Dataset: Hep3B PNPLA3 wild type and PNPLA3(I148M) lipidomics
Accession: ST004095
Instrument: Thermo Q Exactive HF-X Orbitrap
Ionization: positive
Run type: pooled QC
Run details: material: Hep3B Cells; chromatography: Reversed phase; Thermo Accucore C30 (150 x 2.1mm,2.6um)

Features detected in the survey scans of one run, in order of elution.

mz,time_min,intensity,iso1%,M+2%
897.7509,18.55,2.9e6,39,-
923.7670,18.55,2.9e6,74,23
945.8230,18.55,1.8e6,55,29
1428.9902,18.55,1.5e6,97,46
658.6468,18.55,1.4e6,37,-
883.7763,18.55,1.2e6,61,-
601.5184,18.55,1.0e6,-,-
1364.9589,18.55,8.1e5,89,41
785.6074,18.55,7.6e5,-,-
939.7389,18.55,6.7e5,-,-
680.7033,18.57,8.7e5,60,-
913.7243,18.57,7.6e5,-,-
857.7589,18.57,6.9e5,82,-
862.7488,18.58,2.0e6,59,-
836.7333,18.58,1.5e6,52,-
1373.9481,18.62,9.1e5,74,38
916.7391,18.63,5.5e6,68,-
921.6946,18.63,1.4e6,55,-
678.6758,18.65,6.7e6,48,12
1390.9753,18.65,5.8e6,81,38
660.6653,18.65,4.7e6,50,14
700.6583,18.65,2.7e6,-,-
846.6955,18.65,2.1e6,53,18
890.7247,18.65,9.5e5,58,-
722.7134,18.65,6.8e5,49,-
890.7799,18.66,7.1e6,69,-
864.7647,18.66,5.0e6,59,-
872.7122,18.66,3.2e6,59,20
947.7104,18.66,1.6e6,70,25
1455.0063,18.66,1.3e6,100,46
1517.0214,18.66,8.5e5,80,-
963.6841,18.66,6.3e5,65,-
838.7487,18.68,6.4e5,-,-
369.3514,18.69,3.7e6,30,-
1399.9643,18.69,2.8e6,78,41
795.6470,18.69,2.2e6,60,18
1421.9416,18.69,1.4e6,93,73
916.7954,18.71,2.6e6,86,-
663.5710,18.71,1.3e6,52,-
902.8171,18.71,1.2e6,-,-
966.8132,18.71,1.2e6,-,-
922.7557,18.71,1.1e6,-,-
726.6599,18.71,1.1e6,65,-
811.6222,18.71,8.8e5,46,-
757.6308,18.71,7.8e5,52,-
685.5545,18.71,6.1e5,56,-
969.7722,18.72,3.7e6,-,-
752.6761,18.72,3.6e6,58,15
845.6626,18.72,3.5e6,39,-
861.6366,18.72,1.4e6,55,-
828.7094,18.72,9.2e5,-,-
295.2266,18.72,8.6e5,-,-
277.2160,18.72,7.2e5,-,-
778.6916,18.74,4.9e6,56,18
871.6784,18.74,4.8e6,33,-
967.8187,18.74,2.2e6,-,-
887.6518,18.74,2.0e6,58,28
573.4874,18.74,8.7e5,-,-
1663.4801,18.74,8.5e5,98,-
1666.4818,18.74,6.5e5,-,-
495.4409,18.74,6.4e5,-,-
784.6495,18.74,6.1e5,-,-
521.4562,18.75,7.2e5,25,-
942.8099,18.77,2.1e6,70,37
903.8196,18.77,8.2e5,-,-
1493.0218,18.78,3.5e6,108,-
1447.9561,18.78,2.0e6,88,71
802.7638,18.78,7.5e5,55,-
1425.9788,18.80,4.0e6,88,44
1451.4017,18.81,2.3e6,142,-
913.6683,18.81,2.1e6,64,26
954.7898,18.81,1.5e6,78,53
790.7602,18.81,1.4e6,64,-
909.7469,18.81,7.4e5,65,-
604.5381,18.81,6.4e5,-,-
897.6944,18.82,6.2e6,55,20
866.7778,18.82,1.9e6,64,-
948.7671,18.82,1.3e6,50,21
855.7268,18.82,1.2e6,-,-
928.7723,18.82,9.9e5,53,-
858.6919,18.82,9.6e5,49,-
578.5223,18.82,6.7e5,-,-
883.7360,18.82,6.4e5,61,-
1519.0372,18.82,5.9e5,-,-
973.7261,18.84,2.3e6,66,26
682.6144,18.84,1.1e6,-,-
1799.4641,18.84,9.0e5,80,-
1797.4633,18.84,8.3e5,-,-
840.7640,18.84,6.5e5,-,-
995.7846,18.86,2.1e6,71,-
989.6988,18.86,8.5e5,73,-
804.7112,18.87,3.5e6,64,-
947.7101,18.87,2.1e6,59,-
994.7858,18.87,1.3e6,-,-
963.6837,18.87,7.9e5,66,-
923.7103,18.89,2.2e6,70,27
1473.9715,18.89,1.4e6,95,65
964.7959,18.89,1.4e6,65,-
1404.9902,18.89,1.4e6,87,40
938.7815,18.89,9.3e5,55,-
939.6843,18.89,8.7e5,60,27
599.5031,18.89,7.2e5,39,-
854.7242,18.90,2.0e6,-,-
994.8420,18.90,9.8e5,73,43
809.6622,18.90,7.6e5,66,-
974.7829,18.90,7.3e5,47,-
1451.9953,18.92,2.7e6,73,42
783.6454,18.92,8.9e5,-,-
1431.0060,18.93,2.9e6,94,42
968.8241,18.93,1.7e6,66,27
947.8402,18.93,7.9e5,-,-
800.6857,18.93,6.6e5,-,-
920.8229,18.94,2.5e6,62,31
847.6771,18.96,6.0e6,62,-
821.6630,18.96,4.5e6,65,-
894.8098,18.96,2.0e6,69,33
837.6371,18.96,1.4e6,66,-
896.7111,18.96,1.1e6,-,-
930.7540,18.96,5.9e5,-,-
790.6920,18.97,5.7e6,-,-
863.6520,18.97,1.9e6,54,28
898.7545,18.97,1.6e6,74,-
760.6919,18.97,9.8e5,-,-
956.7693,18.97,9.1e5,55,-
874.6974,18.99,2.5e6,-,-
880.7188,19.00,4.0e6,63,-
1495.0365,19.00,3.9e6,75,-
367.3357,19.00,2.1e6,-,-
946.8363,19.00,9.4e5,-,-
801.6889,19.00,6.7e5,-,-
992.8273,19.02,1.3e6,81,-
682.6148,19.03,8.4e5,-,-
772.9344,19.03,6.6e5,-,-
703.5402,19.03,6.4e5,-,-
822.7165,19.05,4.8e6,49,16
787.6222,19.05,4.1e6,64,27
1515.3503,19.05,1.8e6,92,55
1541.3580,19.05,1.7e6,133,73
1546.3175,19.05,1.3e6,97,89
761.6030,19.05,1.0e6,76,-
965.6994,19.05,8.1e5,72,-
786.2240,19.05,7.2e5,-,-
760.5230,19.05,6.9e5,-,-
495.4407,19.06,7.3e6,37,-
493.4249,19.06,6.1e6,37,-
880.7351,19.06,5.8e6,54,-
549.4876,19.06,5.4e6,35,-
848.7334,19.06,5.0e6,58,19
813.6370,19.06,4.6e6,69,-
745.6285,19.06,3.6e6,57,-
467.4094,19.06,3.4e6,37,-
854.7233,19.06,2.9e6,66,-
1457.0213,19.06,2.8e6,92,46
523.4730,19.06,2.4e6,45,-
808.7398,19.06,2.2e6,48,-
949.7256,19.06,1.5e6,84,24
1021.7988,19.06,1.1e6,-,-
214.4660,19.06,1.1e6,-,-
835.7568,19.06,1.0e6,-,-
1489.3352,19.06,1.0e6,66,-
1015.7150,19.06,9.4e5,-,-
1520.3084,19.06,8.5e5,142,-
724.6810,19.06,8.3e5,-,-
1872.4840,19.06,8.1e5,-,-
1366.9748,19.06,6.7e5,80,-
878.8169,19.06,6.4e5,-,-
279.2316,19.06,6.1e5,-,-
918.8111,19.08,6.7e6,64,-
547.4719,19.08,5.3e6,-,-
1526.4215,19.08,4.5e6,142,101
520.5085,19.08,3.4e6,38,-
1392.9900,19.08,3.3e6,69,35
1525.4212,19.08,2.6e6,-,-
750.6964,19.08,2.0e6,38,-
1567.3815,19.08,1.5e6,111,56
999.7420,19.08,1.3e6,67,-
383.3304,19.08,9.4e5,-,-
1572.3370,19.08,9.3e5,123,-
776.7493,19.08,8.2e5,-,-
512.3007,19.08,7.4e5,-,-
1423.0199,19.08,6.9e5,-,-
339.2891,19.08,6.1e5,-,-
892.7957,19.09,3.4e6,62,-
973.7259,19.09,1.8e6,54,-
778.7632,19.09,1.5e6,47,-
584.4728,19.09,1.3e6,-,-
1594.4000,19.09,1.0e6,78,-
989.6989,19.09,7.6e5,-,-
906.7546,19.11,5.9e6,66,23
1401.9807,19.11,2.0e6,97,39
1423.9603,19.11,1.0e6,88,-
802.7648,19.11,9.0e5,71,-
799.2711,19.11,7.0e5,-,-
804.7794,19.12,5.4e6,51,17
548.4753,19.12,2.0e6,-,-
815.6408,19.12,9.7e5,-,-
830.7251,19.14,4.0e6,58,-
892.7386,19.14,3.5e6,63,-
874.7493,19.14,3.5e6,-,-
839.6522,19.14,3.4e6,65,-
1449.9732,19.14,2.3e6,78,-
520.4440,19.14,8.7e5,-,-
1598.3520,19.14,6.5e5,100,-
1427.9944,19.15,4.4e6,102,43
518.4930,19.15,1.3e6,-,-
623.5032,19.15,6.4e5,-,-
873.6934,19.17,6.7e6,65,-
847.6779,19.17,2.7e6,72,-
889.6677,19.17,2.5e6,68,-
882.7471,19.17,1.1e6,-,-
909.7658,19.17,6.2e5,-,-
932.7699,19.18,2.5e6,63,28
875.7523,19.18,1.9e6,-,-
1449.0353,19.18,1.3e6,-,-
861.7731,19.18,9.3e5,-,-
1619.4117,19.18,7.0e5,-,-
899.7091,19.19,6.9e6,71,27
915.6834,19.19,3.5e6,51,-
950.7803,19.19,2.4e6,69,23
573.4872,19.19,1.7e6,-,-
964.9092,19.19,1.0e6,-,-
1669.4292,19.19,9.7e5,113,-
865.6635,19.19,9.1e5,83,-
1695.4448,19.19,6.6e5,112,-
1674.3835,19.19,6.2e5,115,-
825.6845,19.21,2.2e6,-,-
1593.3977,19.21,9.2e5,-,-
419.3153,19.22,1.4e6,-,-
282.2790,19.22,9.1e5,-,-
411.3618,19.22,6.0e5,-,-
519.4404,19.24,2.8e6,-,-
601.5188,19.24,2.4e6,-,-
1475.9856,19.24,1.8e6,97,55
755.6947,19.24,1.7e6,-,-
724.6800,19.24,1.4e6,-,-
1620.4150,19.24,1.0e6,61,-
394.3527,19.24,6.8e5,-,-
876.7564,19.24,6.4e5,-,-
408.3681,19.24,6.3e5,-,-
703.6257,19.25,5.0e6,-,-
1454.0101,19.25,4.1e6,79,54
936.7431,19.25,4.0e6,72,-
577.5189,19.25,2.5e6,50,-
781.6129,19.25,1.8e6,59,-
603.4406,19.25,1.8e6,-,-
671.5026,19.25,1.7e6,-,-
725.6863,19.25,1.7e6,38,-
713.5499,19.25,1.6e6,59,-
1681.4087,19.25,1.6e6,80,60
577.4248,19.25,1.5e6,-,-
441.2995,19.25,1.5e6,-,-
535.3780,19.25,1.4e6,-,-
739.5672,19.25,1.4e6,-,-
645.4887,19.25,1.2e6,44,-
509.3620,19.25,9.7e5,-,-
1655.3936,19.25,9.5e5,111,-
523.3783,19.25,9.1e5,-,-
787.6178,19.25,7.4e5,-,-
613.5706,19.25,5.9e5,-,-
665.5981,19.27,3.6e6,-,-
901.6468,19.27,3.0e6,59,-
1250.1365,19.27,1.7e6,76,-
467.3151,19.27,1.5e6,-,-
399.2521,19.27,1.4e6,-,-
591.4407,19.27,1.1e6,-,-
1026.8127,19.27,1.1e6,68,-
747.6629,19.27,9.5e5,-,-
659.5097,19.27,9.1e5,-,-
727.5654,19.27,8.8e5,-,-
1947.4991,19.27,7.5e5,-,-
504.0406,19.27,7.2e5,-,-
1230.1676,19.27,6.9e5,-,-
975.7413,19.29,4.0e6,83,30
945.8222,19.29,2.0e6,-,-
991.7147,19.29,2.0e6,59,-
551.5034,19.29,1.5e6,39,-
602.5221,19.29,1.0e6,-,-
1267.1540,19.29,1.0e6,88,-
1408.0091,19.29,7.7e5,-,-
455.3155,19.29,7.7e5,-,-
716.5519,19.29,7.7e5,-,-
708.6089,19.29,6.9e5,-,-
1708.4262,19.29,6.4e5,-,-
892.7959,19.30,7.9e6,59,-
949.7251,19.30,3.1e6,73,-
965.7007,19.30,1.5e6,60,-
887.7899,19.30,6.0e5,-,-
856.7388,19.31,6.8e6,59,-
1600.4412,19.31,3.9e6,117,-
1599.4407,19.31,2.4e6,-,-
1023.8178,19.31,1.9e6,64,-
1001.7541,19.31,1.5e6,74,-
886.7482,19.31,9.9e5,-,-
849.6940,19.33,8.3e6,60,20
900.7648,19.33,2.1e6,68,35
866.7793,19.33,1.1e6,61,59
1223.1089,19.33,7.9e5,-,-
1407.0057,19.33,7.7e5,-,-
1222.1058,19.33,6.2e5,-,-
913.7251,19.33,6.1e5,-,-
811.6777,19.34,3.4e6,51,44
1497.0516,19.34,2.9e6,78,-
865.6659,19.34,2.4e6,60,31
1433.0222,19.34,2.2e6,86,51
452.3942,19.34,9.9e5,-,-
915.6838,19.36,6.1e6,68,-
785.6626,19.36,3.5e6,63,23
936.7944,19.36,2.3e6,-,-
535.4713,19.36,1.8e6,-,-
545.4560,19.36,1.6e6,44,-
862.7482,19.36,1.4e6,57,-
599.5031,19.36,1.3e6,-,-
801.6363,19.36,1.0e6,-,-
574.4911,19.36,8.0e5,-,-
828.6542,19.36,6.7e5,-,-
718.6153,19.36,6.4e5,-,-
873.6937,19.37,6.2e6,58,-
950.7809,19.37,5.1e6,61,-
1459.0364,19.37,2.9e6,101,39
523.4722,19.37,2.5e6,36,-
889.6675,19.37,2.3e6,61,-
1722.4646,19.37,1.8e6,74,-
937.7833,19.37,1.6e6,81,-
1747.4730,19.37,1.5e6,87,46
623.5021,19.37,1.2e6,-,-
507.4407,19.37,1.2e6,-,-
836.7330,19.37,1.1e6,78,-
878.7297,19.37,1.1e6,-,-
495.4403,19.37,1.0e6,-,-
886.9813,19.37,9.8e5,-,-
1695.4477,19.37,9.0e5,115,-
1659.4374,19.37,8.9e5,-,-
1684.4477,19.37,8.7e5,-,-
481.4248,19.37,8.1e5,-,-
902.6297,19.37,7.4e5,-,-
223.6846,19.37,6.9e5,-,-
391.2840,19.37,6.8e5,-,-
659.5985,19.37,6.0e5,-,-
1771.4771,19.39,1.7e6,112,91
561.4870,19.39,1.5e6,-,-
925.7748,19.39,1.4e6,-,-
595.4718,19.39,1.2e6,-,-
912.7694,19.39,1.1e6,-,-
1727.4160,19.39,8.6e5,-,-
1779.4483,19.39,6.6e5,-,-
1634.4297,19.39,6.4e5,-,-
621.4880,19.40,1.8e6,41,-
921.8804,19.40,1.7e6,-,-
912.6549,19.40,1.2e6,-,-
778.7645,19.40,1.1e6,-,-
239.1487,19.40,8.7e5,-,-
1803.4537,19.40,7.7e5,-,-
804.7797,19.40,7.5e5,-,-
1006.8657,19.40,5.9e5,-,-
941.6996,19.42,7.6e6,67,29
976.7948,19.42,6.3e6,78,-
962.8147,19.42,2.3e6,88,-
1797.4908,19.42,2.1e6,118,69
1823.5058,19.42,1.8e6,141,67
214.4678,19.42,1.8e6,-,-
649.5190,19.42,1.4e6,61,-
961.7962,19.42,1.4e6,-,-
904.7472,19.42,1.1e6,-,-
1721.4593,19.42,1.1e6,-,-
928.9943,19.42,1.0e6,-,-
1709.4574,19.42,8.6e5,112,82
913.6436,19.42,8.5e5,-,-
930.0118,19.42,8.4e5,-,-
218.2113,19.42,8.3e5,-,-
204.0977,19.42,7.6e5,-,-
230.1884,19.42,7.3e5,-,-
992.8259,19.42,7.3e5,-,-
230.1947,19.42,7.2e5,-,-
302.7924,19.42,6.8e5,-,-
230.4393,19.42,6.3e5,-,-
1850.5229,19.43,6.4e5,-,-
797.7432,19.45,1.7e6,-,-
790.5893,19.45,6.5e5,-,-
1022.8160,19.46,3.1e6,85,34
967.7148,19.46,3.0e6,72,42
969.8362,19.46,1.6e6,-,-
958.7861,19.46,1.4e6,64,-
853.6672,19.46,1.0e6,56,-
1548.3886,19.46,8.3e5,135,-
988.8305,19.46,7.2e5,-,-
951.7411,19.48,7.4e6,72,22
1002.8110,19.48,2.5e6,61,23
1565.4149,19.48,2.3e6,105,71
888.7647,19.48,1.9e6,72,-
887.7096,19.48,1.3e6,-,-
760.6729,19.48,1.0e6,-,-
913.7266,19.48,9.2e5,-,-
682.6157,19.48,8.6e5,-,-
1485.0511,19.48,8.5e5,-,-
1001.7573,19.48,6.7e5,-,-
723.5097,19.48,6.1e5,-,-
837.6937,19.49,3.2e6,55,22
369.3514,19.49,2.8e6,40,-
1395.0074,19.49,2.2e6,89,44
516.5135,19.49,9.5e5,-,-
